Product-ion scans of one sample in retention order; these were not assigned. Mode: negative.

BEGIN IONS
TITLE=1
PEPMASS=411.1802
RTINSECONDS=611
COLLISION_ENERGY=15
86.940 524
116.929 707
117.927 889
124.006 635
180.064 556
184.015 524
205.033 937
206.892 999
230.942 619
262.068 540
277.217 731
296.814 540
297.979 556
319.134 572
323.207 731
328.295 953
366.208 810
367.189 508
END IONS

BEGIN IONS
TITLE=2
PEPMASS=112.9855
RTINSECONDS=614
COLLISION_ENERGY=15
99.924 999
99.928 498
END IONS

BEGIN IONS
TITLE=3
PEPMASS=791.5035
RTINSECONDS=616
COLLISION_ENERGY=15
112.985 999
112.988 563
113.026 749
221.067 282
230.898 343
248.958 255
306.824 282
326.888 528
392.948 308
394.206 423
400.734 317
427.258 335
451.186 273
457.078 300
537.283 300
631.381 282
654.729 291
791.499 678
END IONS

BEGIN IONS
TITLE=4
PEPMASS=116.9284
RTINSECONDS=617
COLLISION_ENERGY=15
69.015 161
92.025 340
97.936 456
99.924 329
99.927 999
100.071 125
107.939 151
116.929 754
END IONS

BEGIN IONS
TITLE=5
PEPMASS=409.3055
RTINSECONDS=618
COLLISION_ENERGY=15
85.030 6
124.008 10
257.046 6
335.235 149
335.984 9
336.239 38
337.215 9
351.231 11
393.272 26
393.282 14
394.279 21
409.306 999
END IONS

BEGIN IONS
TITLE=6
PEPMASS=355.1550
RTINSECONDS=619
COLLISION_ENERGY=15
84.932 162
96.963 228
99.924 448
101.932 485
116.930 999
117.926 204
138.914 147
143.982 301
178.969 132
196.883 213
220.106 213
226.222 220
253.082 360
254.008 235
270.922 162
273.199 147
287.089 184
355.155 884
END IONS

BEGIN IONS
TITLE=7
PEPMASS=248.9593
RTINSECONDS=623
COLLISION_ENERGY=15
87.043 386
114.937 659
116.927 500
119.039 772
120.980 795
128.021 381
149.095 340
158.947 409
166.993 613
190.944 454
234.119 999
END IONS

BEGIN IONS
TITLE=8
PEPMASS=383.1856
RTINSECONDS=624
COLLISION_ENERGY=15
100.102 125
112.988 640
116.930 891
117.120 159
117.928 347
165.062 414
198.023 265
213.057 212
242.073 169
268.137 101
281.043 221
321.317 154
329.175 207
336.246 111
339.199 400
340.203 154
364.997 101
383.189 999
END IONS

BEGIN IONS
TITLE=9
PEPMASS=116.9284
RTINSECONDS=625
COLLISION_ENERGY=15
60.907 278
63.942 754
68.011 357
80.009 714
82.047 397
99.924 152
99.928 999
100.925 377
100.980 496
END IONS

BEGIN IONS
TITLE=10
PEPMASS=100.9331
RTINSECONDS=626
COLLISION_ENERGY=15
83.933 999
84.933 991
100.934 388
END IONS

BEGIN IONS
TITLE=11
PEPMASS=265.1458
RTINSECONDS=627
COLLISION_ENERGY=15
55.943 245
79.019 389
96.959 843
99.926 818
108.936 219
110.990 402
111.044 208
130.053 791
132.047 363
135.031 298
138.016 311
164.959 636
171.081 428
209.059 298
239.979 221
239.996 714
265.143 999
END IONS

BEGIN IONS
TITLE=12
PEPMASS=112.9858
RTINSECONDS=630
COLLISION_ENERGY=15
99.925 999
END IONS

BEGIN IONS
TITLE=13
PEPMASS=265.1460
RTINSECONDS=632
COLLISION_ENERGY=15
96.960 619
111.081 413
114.056 115
117.033 182
137.003 138
150.033 168
164.033 161
167.048 153
167.973 138
181.087 214
203.108 153
212.077 222
220.999 176
224.047 145
237.099 137
259.293 168
265.143 999
265.148 463
END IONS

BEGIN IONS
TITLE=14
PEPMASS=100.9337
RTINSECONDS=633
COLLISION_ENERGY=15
65.995 757
100.933 999
END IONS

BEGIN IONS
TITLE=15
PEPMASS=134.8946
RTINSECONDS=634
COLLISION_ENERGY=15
132.724 106
134.895 999
END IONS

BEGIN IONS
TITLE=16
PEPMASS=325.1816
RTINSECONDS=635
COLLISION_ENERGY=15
99.926 80
100.934 157
144.923 75
166.030 77
170.003 130
183.012 384
184.016 112
186.028 147
196.021 102
197.028 416
198.028 190
198.034 92
210.035 75
222.051 82
225.063 77
253.058 90
265.149 82
325.180 999
END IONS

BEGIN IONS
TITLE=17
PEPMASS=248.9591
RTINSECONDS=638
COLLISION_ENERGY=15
93.038 655
177.064 999
183.026 246
184.100 393
191.953 426
222.810 328
END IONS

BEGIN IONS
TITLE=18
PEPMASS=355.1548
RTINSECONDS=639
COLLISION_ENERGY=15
100.933 461
101.933 249
115.923 212
116.929 665
118.928 416
153.013 151
177.088 272
201.054 159
213.087 166
242.812 144
269.157 265
281.015 144
283.797 166
293.160 151
309.317 159
312.162 166
355.154 999
355.160 382
END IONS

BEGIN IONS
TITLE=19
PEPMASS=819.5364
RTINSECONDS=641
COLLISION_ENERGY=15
86.967 133
112.985 164
113.026 181
116.930 111
161.048 275
179.056 156
221.064 114
221.069 238
225.185 468
239.200 373
253.218 115
263.075 118
493.423 106
501.668 104
551.301 171
565.315 127
579.333 118
819.533 999
END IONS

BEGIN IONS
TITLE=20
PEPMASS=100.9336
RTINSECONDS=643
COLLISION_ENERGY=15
53.304 999
86.246 555
98.580 722
100.934 694
END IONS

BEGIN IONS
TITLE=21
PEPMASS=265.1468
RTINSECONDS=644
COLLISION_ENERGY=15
96.955 73
96.960 416
98.956 295
99.922 81
100.932 183
102.033 177
112.016 81
131.969 220
137.941 102
144.044 210
175.952 210
196.098 81
199.850 129
205.938 161
221.062 193
250.047 118
265.148 999
END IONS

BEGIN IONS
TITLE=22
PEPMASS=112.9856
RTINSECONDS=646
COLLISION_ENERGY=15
68.510 238
79.517 301
99.925 999
109.206 301
END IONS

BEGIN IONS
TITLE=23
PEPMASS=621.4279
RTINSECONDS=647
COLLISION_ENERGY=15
102.956 78
112.986 999
113.152 61
176.171 90
180.972 483
181.012 74
248.958 221
271.711 98
274.949 102
302.975 217
310.969 65
350.952 221
383.864 82
422.025 123
439.098 78
469.109 164
535.914 70
578.319 61
END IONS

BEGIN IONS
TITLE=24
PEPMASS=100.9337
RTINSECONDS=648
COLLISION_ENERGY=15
51.021 588
67.990 676
83.931 470
100.933 999
END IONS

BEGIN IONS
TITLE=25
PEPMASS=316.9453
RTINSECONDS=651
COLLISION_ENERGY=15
82.006 432
152.046 947
152.053 554
153.017 250
180.042 288
193.050 307
205.050 999
205.086 807
206.057 384
206.089 307
209.151 259
219.104 317
221.112 480
231.281 355
233.080 327
235.087 259
240.049 259
248.107 519
END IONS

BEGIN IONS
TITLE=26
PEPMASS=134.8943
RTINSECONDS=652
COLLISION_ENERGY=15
99.924 436
103.013 172
107.040 723
109.020 276
134.896 999
END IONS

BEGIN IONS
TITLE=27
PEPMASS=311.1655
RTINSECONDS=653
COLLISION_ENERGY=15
85.028 38
91.073 29
92.928 26
119.051 118
157.056 56
183.011 999
183.141 33
184.014 48
184.020 199
185.007 52
185.018 41
197.026 68
258.768 26
264.711 29
275.286 25
283.118 28
295.136 28
311.166 944
END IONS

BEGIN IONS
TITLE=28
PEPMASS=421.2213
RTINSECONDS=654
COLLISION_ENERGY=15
116.928 120
169.989 80
187.932 75
190.997 184
218.936 149
238.842 100
271.229 329
287.222 95
294.317 95
295.135 80
306.329 115
330.109 115
355.320 75
402.470 115
421.217 999
END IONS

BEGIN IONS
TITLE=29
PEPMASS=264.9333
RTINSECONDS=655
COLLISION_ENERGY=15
96.958 827
117.035 230
131.879 375
136.002 281
149.037 546
165.979 999
166.955 250
199.848 515
204.970 359
205.935 297
221.119 359
225.073 671
233.922 406
END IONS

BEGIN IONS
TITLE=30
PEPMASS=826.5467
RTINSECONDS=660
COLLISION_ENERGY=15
112.986 31
225.072 33
248.963 91
279.230 999
280.227 38
280.233 198
281.238 33
418.881 32
490.402 37
504.302 36
766.476 30
766.528 805
767.253 33
767.511 40
767.533 286
768.530 123
769.534 39
826.542 143
END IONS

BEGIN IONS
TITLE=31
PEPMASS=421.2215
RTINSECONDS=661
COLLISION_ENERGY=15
62.985 145
67.999 73
80.965 350
119.975 81
138.012 63
142.992 113
200.930 67
212.114 81
219.037 63
227.128 133
278.239 77
355.110 83
373.892 65
380.149 117
390.719 65
411.670 62
416.113 111
421.223 999
END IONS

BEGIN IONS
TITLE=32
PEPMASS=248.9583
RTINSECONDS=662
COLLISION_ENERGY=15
113.061 999
125.058 587
125.063 912
134.044 622
150.028 874
160.999 874
191.952 656
229.022 531
END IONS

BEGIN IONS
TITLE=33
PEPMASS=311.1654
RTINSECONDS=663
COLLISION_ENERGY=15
92.025 53
107.013 38
116.927 58
143.033 113
183.012 999
184.011 75
184.016 144
184.023 49
185.006 113
205.161 79
213.091 53
223.221 43
233.027 60
239.076 55
240.077 47
254.935 38
268.193 128
311.167 760
END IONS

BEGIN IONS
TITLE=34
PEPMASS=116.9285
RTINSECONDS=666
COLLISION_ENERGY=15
92.028 162
93.435 216
99.926 999
100.621 162
END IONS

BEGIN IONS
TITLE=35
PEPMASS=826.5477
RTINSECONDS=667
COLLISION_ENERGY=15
113.102 55
152.993 44
168.042 43
251.012 33
279.232 999
280.234 235
318.948 67
522.793 30
599.124 64
742.504 35
764.503 30
766.529 518
767.470 30
767.521 118
767.533 288
768.533 53
768.543 115
826.548 203
END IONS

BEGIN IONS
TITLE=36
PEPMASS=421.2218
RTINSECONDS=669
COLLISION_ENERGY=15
80.966 210
86.924 31
116.927 24
161.101 31
175.824 18
188.815 19
216.973 24
227.128 24
228.132 25
236.999 16
252.105 16
312.860 16
338.976 17
353.249 17
384.957 16
400.290 28
413.688 19
421.223 999
END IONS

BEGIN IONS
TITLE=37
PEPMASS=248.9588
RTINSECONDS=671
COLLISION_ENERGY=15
60.932 242
109.027 507
113.061 246
123.044 338
145.030 446
152.195 400
183.022 400
190.969 261
194.053 584
203.972 460
205.089 261
205.120 999
206.054 292
233.118 230
END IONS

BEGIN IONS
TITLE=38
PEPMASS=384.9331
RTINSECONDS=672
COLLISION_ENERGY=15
112.985 405
129.948 537
149.063 424
150.043 556
152.048 999
162.032 396
181.014 349
188.984 264
193.053 744
205.053 443
220.070 207
233.078 211
234.980 320
248.104 207
248.114 273
258.003 264
262.225 330
317.174 594
END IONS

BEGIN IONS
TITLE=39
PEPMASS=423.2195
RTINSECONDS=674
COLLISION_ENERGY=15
80.966 257
82.971 159
84.024 202
88.972 107
129.127 94
133.032 296
159.055 99
176.930 189
205.155 82
206.990 124
268.972 112
281.085 124
291.089 86
303.044 94
311.001 90
317.172 99
354.210 180
423.222 999
END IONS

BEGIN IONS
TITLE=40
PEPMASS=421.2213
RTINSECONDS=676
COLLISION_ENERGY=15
80.965 179
82.963 10
121.030 18
128.117 20
155.143 13
227.127 16
281.971 10
287.831 10
294.299 18
295.233 13
307.114 11
307.129 11
344.277 14
352.325 12
353.351 13
396.002 10
416.124 14
421.222 999
END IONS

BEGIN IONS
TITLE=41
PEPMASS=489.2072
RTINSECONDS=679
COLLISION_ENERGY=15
113.038 95
217.906 58
238.832 104
247.287 72
283.108 416
284.263 55
295.789 78
303.036 75
313.251 90
394.976 133
421.222 999
422.220 226
422.232 97
423.211 107
423.229 61
424.230 121
445.343 130
463.333 81
END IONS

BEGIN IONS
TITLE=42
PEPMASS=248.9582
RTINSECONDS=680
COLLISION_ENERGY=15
82.015 685
96.960 457
111.044 571
185.997 657
223.096 742
233.117 999
234.112 970
END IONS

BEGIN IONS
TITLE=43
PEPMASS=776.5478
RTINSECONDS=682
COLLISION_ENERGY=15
229.194 82
230.198 31
249.186 28
283.240 378
284.240 28
285.246 40
291.077 31
327.230 518
328.237 135
328.899 34
329.234 34
432.403 63
448.313 31
466.327 231
467.333 93
660.105 35
720.251 39
776.547 999
END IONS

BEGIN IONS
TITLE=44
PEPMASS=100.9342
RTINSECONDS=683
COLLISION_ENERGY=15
99.925 999
END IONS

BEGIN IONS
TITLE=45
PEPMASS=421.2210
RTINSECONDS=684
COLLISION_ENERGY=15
80.965 175
82.961 17
87.007 11
121.058 9
211.919 11
211.949 9
225.223 10
248.101 14
262.733 11
291.089 31
292.091 10
316.121 10
342.989 16
343.059 18
347.677 11
386.147 10
405.448 18
421.221 999
END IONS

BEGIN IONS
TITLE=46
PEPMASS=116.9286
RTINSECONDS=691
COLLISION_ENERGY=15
99.926 999
END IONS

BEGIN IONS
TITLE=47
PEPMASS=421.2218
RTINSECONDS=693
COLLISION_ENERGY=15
80.965 144
108.854 10
113.937 14
116.930 10
127.113 11
129.131 9
148.029 13
151.090 10
183.140 8
183.873 12
227.129 9
291.089 11
295.194 11
326.081 9
366.057 16
385.461 9
397.917 15
421.222 999
END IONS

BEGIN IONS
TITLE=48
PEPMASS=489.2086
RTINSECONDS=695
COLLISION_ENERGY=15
71.051 56
80.966 130
116.929 43
118.038 38
131.048 74
141.956 51
172.983 48
237.014 39
255.230 58
291.063 43
309.244 34
348.326 42
354.985 40
421.224 999
422.226 323
423.214 37
430.333 77
459.355 58
END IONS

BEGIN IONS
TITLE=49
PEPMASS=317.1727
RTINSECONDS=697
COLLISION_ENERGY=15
82.005 97
111.045 281
133.066 322
135.045 94
137.025 129
152.047 629
180.042 396
205.049 809
205.085 999
206.052 153
206.090 117
219.101 251
220.109 453
233.081 522
234.083 228
248.103 921
249.107 145
317.172 742
END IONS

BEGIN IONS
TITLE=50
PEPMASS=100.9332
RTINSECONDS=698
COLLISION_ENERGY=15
66.045 902
73.057 627
73.937 502
83.931 999
100.930 470
END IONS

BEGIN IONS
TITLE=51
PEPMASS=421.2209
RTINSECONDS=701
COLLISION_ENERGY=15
80.965 221
117.964 13
146.929 12
175.023 15
176.991 17
186.928 14
196.995 19
227.127 46
246.084 18
270.338 16
284.996 11
292.095 15
314.034 16
314.288 15
331.877 15
352.134 21
355.957 18
421.221 999
END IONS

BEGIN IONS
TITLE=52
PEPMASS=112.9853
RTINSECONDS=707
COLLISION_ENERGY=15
65.213 999
85.861 658
103.115 759
END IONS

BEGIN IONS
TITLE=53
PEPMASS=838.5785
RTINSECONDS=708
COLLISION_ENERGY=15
112.985 131
283.239 246
284.247 215
327.230 443
328.234 493
329.244 240
371.086 131
493.540 205
566.786 134
772.521 125
776.548 139
777.548 999
778.552 931
778.565 690
779.561 440
780.564 147
838.566 160
838.582 320
END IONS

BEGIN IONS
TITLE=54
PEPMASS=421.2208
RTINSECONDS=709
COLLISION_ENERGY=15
80.964 144
104.887 44
138.904 49
156.917 50
193.149 49
199.058 46
211.209 82
219.118 65
254.068 60
258.727 58
262.864 43
293.181 49
346.749 131
349.148 46
359.749 104
398.383 58
411.048 57
421.221 999
END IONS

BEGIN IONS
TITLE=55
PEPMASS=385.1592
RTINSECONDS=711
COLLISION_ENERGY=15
94.979 91
112.981 127
115.053 117
152.046 431
157.906 140
180.044 414
191.069 124
205.050 482
205.086 137
206.052 153
220.109 101
233.081 284
248.105 215
283.014 101
317.172 999
318.175 434
325.183 130
341.109 173
END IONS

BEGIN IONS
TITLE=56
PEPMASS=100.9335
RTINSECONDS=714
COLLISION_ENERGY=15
99.926 999
100.933 645
END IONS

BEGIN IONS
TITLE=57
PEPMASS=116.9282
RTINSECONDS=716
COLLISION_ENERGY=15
65.119 602
92.026 999
100.927 433
END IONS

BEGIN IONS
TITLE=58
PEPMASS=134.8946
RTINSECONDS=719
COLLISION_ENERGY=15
93.032 650
107.036 999
END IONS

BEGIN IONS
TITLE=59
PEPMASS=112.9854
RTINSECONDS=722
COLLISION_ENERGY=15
81.068 457
100.484 999
END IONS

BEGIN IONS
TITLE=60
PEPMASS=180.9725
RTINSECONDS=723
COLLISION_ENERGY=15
106.652 726
119.050 999
END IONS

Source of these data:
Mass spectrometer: Waters SYNAPT G2-S
